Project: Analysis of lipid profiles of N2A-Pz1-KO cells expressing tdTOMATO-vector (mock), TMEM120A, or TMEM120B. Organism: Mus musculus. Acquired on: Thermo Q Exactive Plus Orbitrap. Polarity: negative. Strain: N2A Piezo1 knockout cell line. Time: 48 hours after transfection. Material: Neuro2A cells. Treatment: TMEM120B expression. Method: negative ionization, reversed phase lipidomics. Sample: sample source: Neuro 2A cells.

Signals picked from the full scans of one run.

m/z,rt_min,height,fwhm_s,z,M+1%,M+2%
738.5086,13.48,8.9e6,8,1,44,11
762.5104,13.48,3.8e6,9,1,45,-
751.5715,13.48,2.2e6,10,-,-,-
701.5139,13.48,1.5e6,12,1,44,-
203.0326,13.48,1.0e6,18,1,11,-
875.6050,13.48,6.7e5,9,-,-,-
798.5673,13.48,5.7e5,8,1,50,-
714.5089,13.49,8.2e6,9,1,41,10
866.5950,13.49,3.4e6,11,1,50,-
804.5778,13.49,2.9e6,12,1,53,15
774.5679,13.49,2.2e6,11,1,49,-
891.5946,13.49,2.2e6,22,1,51,-
325.1842,13.49,8.5e5,12,1,22,-
339.1997,13.49,6.2e5,11,-,-,-
810.6154,13.49,6.0e5,10,-,-,-
860.3585,13.50,1.4e6,12,1,39,9
465.3311,13.50,1.0e6,6,1,29,34
489.3754,13.50,1.0e6,8,1,39,-
894.6102,13.51,5.0e5,13,1,55,-
788.5262,13.52,4.4e6,8,1,46,-
722.5139,13.52,7.8e5,8,1,57,14
718.3157,13.53,2.2e6,11,1,33,7
421.3298,13.53,5.3e5,8,1,28,-
842.5952,13.54,4.8e6,18,1,53,16
709.5530,13.54,1.1e6,8,1,42,10
339.3266,13.54,1.3e7,10,1,24,-
858.5875,13.54,4.1e5,9,1,48,-
776.5836,13.55,9.7e6,10,1,48,13
765.5295,13.55,5.4e6,17,1,27,5
789.6148,13.55,3.1e6,9,1,50,14
803.5826,13.55,4.9e5,21,-,-,-
890.2733,13.56,4.0e6,9,-,-,-
866.2294,13.56,1.1e6,6,1,29,34
893.2478,13.56,7.4e5,6,1,30,-
854.5953,13.56,4.6e5,6,1,44,-
792.5780,13.59,1.9e7,8,1,47,12
830.5928,13.59,1.6e6,9,1,54,17
917.6148,13.59,8.2e5,8,1,57,21
874.5818,13.59,7.8e5,6,-,-,-
395.3893,13.59,7.0e5,19,1,31,-
727.5290,13.59,5.0e5,12,1,33,-
365.3423,13.60,8.7e6,15,1,26,4
852.6367,13.60,5.9e6,8,1,49,15
891.2767,13.60,1.5e6,9,-,-,-
762.9650,13.60,9.6e5,6,2,66,-
802.5989,13.64,2.9e6,17,-,-,-
599.5000,13.64,2.5e6,5,1,37,9
826.5976,13.65,1.0e6,13,1,62,13
821.5684,13.67,5.6e5,15,1,49,-
572.4814,13.67,2.2e6,6,1,35,29
900.5971,13.67,1.9e6,9,1,47,17
794.5498,13.67,5.2e5,12,-,-,-
880.6102,13.68,7.7e5,11,1,53,15
815.6305,13.68,4.1e5,13,1,50,-
803.6021,13.69,1.4e6,17,-,-,-
818.5929,13.70,6.9e7,13,1,50,14
409.4049,13.70,2.1e6,13,1,32,-
407.3893,13.70,1.2e6,15,1,32,-
658.5413,13.70,6.2e5,8,1,52,17
596.5256,13.71,1.9e7,11,1,41,8
536.5044,13.71,5.5e5,11,1,33,-
764.5262,13.72,1.2e7,17,-,-,-
674.5143,13.72,2.4e6,8,1,47,10
878.6519,13.72,2.0e6,12,1,54,16
690.5092,13.72,1.3e6,8,1,47,8
728.5236,13.72,9.8e5,8,1,57,-
853.6188,13.72,4.3e5,14,-,-,-
752.5259,13.73,6.9e5,8,-,-,-
391.3579,13.73,6.5e5,9,-,-,-
740.5242,13.73,7.2e6,8,1,46,9
748.5312,13.73,3.7e6,9,1,48,14
881.3298,13.73,2.8e6,13,1,24,5
1175.7778,13.73,5.8e5,9,1,76,42
744.5547,13.73,4.3e5,7,1,55,-
818.3100,13.74,1.9e8,12,1,34,-
1014.5298,13.74,6.8e5,9,-,-,-
724.5293,13.75,1.0e7,9,1,47,13
778.5420,13.76,4.0e5,8,-,-,-
700.5297,13.77,3.8e6,10,1,40,12
354.3455,13.77,6.0e5,7,-,-,-
820.3158,13.78,1.3e7,12,1,14,2
880.3265,13.78,7.5e6,13,-,-,-
312.2907,13.78,1.9e6,12,1,21,-
804.2949,13.78,1.1e6,11,1,31,-
774.5463,13.78,1.0e6,9,1,65,-
423.4205,13.79,8.3e5,9,-,-,-
926.6125,13.79,8.1e5,12,1,66,26
806.5944,13.79,4.8e5,12,-,-,-
716.5244,13.80,4.1e7,9,1,43,11
844.6103,13.80,3.4e7,14,1,52,15
794.2659,13.80,3.0e7,13,1,31,30
750.5469,13.80,7.0e6,9,1,47,11
821.2838,13.80,5.7e6,15,1,33,-
868.6103,13.80,2.4e6,15,1,53,-
311.1685,13.80,1.8e6,18,-,-,-
379.3579,13.80,4.8e5,9,-,-,-
353.3422,13.81,2.6e6,9,-,-,-
622.5417,13.81,8.7e5,9,1,42,-
852.6153,13.81,8.0e5,13,-,-,-
523.0204,13.81,7.1e5,13,1,16,-
1042.5604,13.81,4.6e5,10,-,-,-
742.5397,13.83,3.9e7,10,1,49,13
265.1478,13.83,2.2e6,22,1,15,7
325.1841,13.83,1.6e6,18,1,21,-
798.2699,13.83,5.5e5,12,-,-,-
790.5413,13.84,1.8e7,8,1,49,12
297.1528,13.84,7.5e5,19,-,-,-
688.5295,13.84,4.0e5,7,-,-,-
745.5485,13.86,7.4e5,10,-,-,-
766.5415,13.86,3.4e7,9,1,50,13
778.5990,13.86,9.8e6,11,1,47,14
832.6083,13.86,2.0e6,15,1,54,-
828.6132,13.86,1.0e6,16,-,-,-
339.1996,13.86,1.0e6,19,-,-,-
894.6260,13.86,9.5e5,11,1,53,-
790.5989,13.90,8.4e5,11,1,45,-
769.5499,13.90,7.4e5,8,-,-,-
829.6167,13.90,5.2e5,15,1,40,69
816.5568,13.90,4.6e5,9,1,63,-
595.5416,13.92,9.4e5,11,1,40,13
848.5457,13.92,4.5e5,11,-,-,-
897.2603,13.92,6.3e5,9,1,18,-
754.5416,13.92,4.6e5,10,-,-,-
980.3211,13.93,1.2e6,11,-,-,-
676.5301,13.93,1.1e6,8,1,49,13
922.2818,13.93,6.7e5,12,-,-,-
894.2600,13.94,5.4e6,9,1,34,-
920.3103,13.94,1.7e6,11,1,15,-
804.6143,13.95,3.1e7,11,1,50,13
792.5576,13.95,7.0e6,11,1,50,16
817.6457,13.95,1.3e6,10,1,55,-
730.5397,13.95,1.0e6,9,1,43,-
487.3789,13.95,1.0e6,11,1,32,12
887.6213,13.95,4.9e5,8,1,37,-
870.6260,13.96,2.9e6,15,1,51,-
919.3072,13.97,8.6e6,11,-,-,-
726.5456,13.97,2.2e6,13,1,43,13
896.2563,13.97,1.6e6,9,-,-,-
858.6257,13.97,9.7e5,17,1,50,-
866.6311,13.97,4.1e5,11,1,64,-
886.6180,13.98,9.4e5,10,-,-,-
559.4973,13.98,4.5e5,7,1,35,25
820.6091,13.99,5.1e6,11,1,51,14
584.5451,13.99,1.6e6,11,-,-,-
880.6675,13.99,1.6e6,10,-,-,-
918.3039,13.99,2.5e7,11,-,-,-
921.2784,13.99,1.9e6,10,-,-,-
981.3244,14.00,5.6e5,10,1,26,-
702.5453,14.01,1.0e7,10,1,41,11
583.5417,14.01,4.3e6,11,-,-,-
585.5483,14.01,4.0e5,10,-,-,-
367.3579,14.02,2.5e7,10,1,25,-
830.6293,14.02,7.4e6,13,1,51,-
881.6709,14.02,9.5e5,10,-,-,-
449.3610,14.04,4.6e5,9,1,34,-
854.6308,14.05,7.1e5,14,1,61,-
429.3756,14.05,4.6e5,11,1,29,23
846.6262,14.05,3.7e7,13,1,49,-
849.6353,14.05,1.1e6,14,1,20,-
369.3646,14.05,8.6e5,10,-,-,-
843.6634,14.05,7.3e5,13,1,64,21
906.6827,14.06,4.9e5,13,-,-,-
393.3736,14.07,3.3e6,11,1,28,5
869.6783,14.08,7.3e5,14,-,-,-
777.5656,14.08,5.6e5,11,-,-,-
718.5412,14.08,4.4e5,11,-,-,-
624.5573,14.09,3.0e6,11,1,43,9
908.6411,14.09,4.7e5,15,1,64,-
768.5574,14.11,6.0e6,13,1,48,12
539.5152,14.11,8.8e5,12,-,-,-
896.6413,14.11,4.2e5,18,-,-,-
776.5622,14.11,1.1e6,12,-,-,-
752.5624,14.12,4.4e6,11,1,43,11
929.6313,14.12,5.8e5,15,-,-,-
449.4362,14.12,4.7e5,17,-,-,-
849.6018,14.12,4.3e5,16,-,-,-
728.5609,14.13,4.0e6,14,1,48,-
744.5555,14.14,2.0e7,12,1,46,13
1018.2983,14.14,1.2e6,11,1,38,-
846.3433,14.14,1.2e6,11,1,31,8
627.5317,14.14,4.9e5,13,1,48,-
437.4362,14.14,4.7e5,16,1,44,-
599.4890,14.15,4.5e5,10,1,45,-
600.5125,14.15,4.0e5,11,1,46,-
928.6278,14.16,1.0e6,16,-,-,-
826.5596,14.17,4.8e5,13,1,46,-
794.5728,14.18,2.6e6,12,-,-,-
818.6297,14.18,6.9e5,18,-,-,-
451.4518,14.18,1.3e6,13,1,30,5
779.5812,14.18,5.6e5,12,-,-,-
730.5664,14.18,4.8e5,13,-,-,-
651.5761,14.18,4.4e5,11,-,-,-
872.6415,14.19,9.4e6,16,1,52,-
650.5727,14.21,1.0e6,11,-,-,-
795.5762,14.22,1.3e6,12,1,27,-
778.5777,14.24,1.1e6,12,-,-,-
806.6301,14.24,7.6e6,13,-,-,-
770.5732,14.25,3.9e6,12,1,48,13
856.6471,14.25,5.6e5,13,-,-,-
625.5050,14.26,1.4e6,12,1,48,-
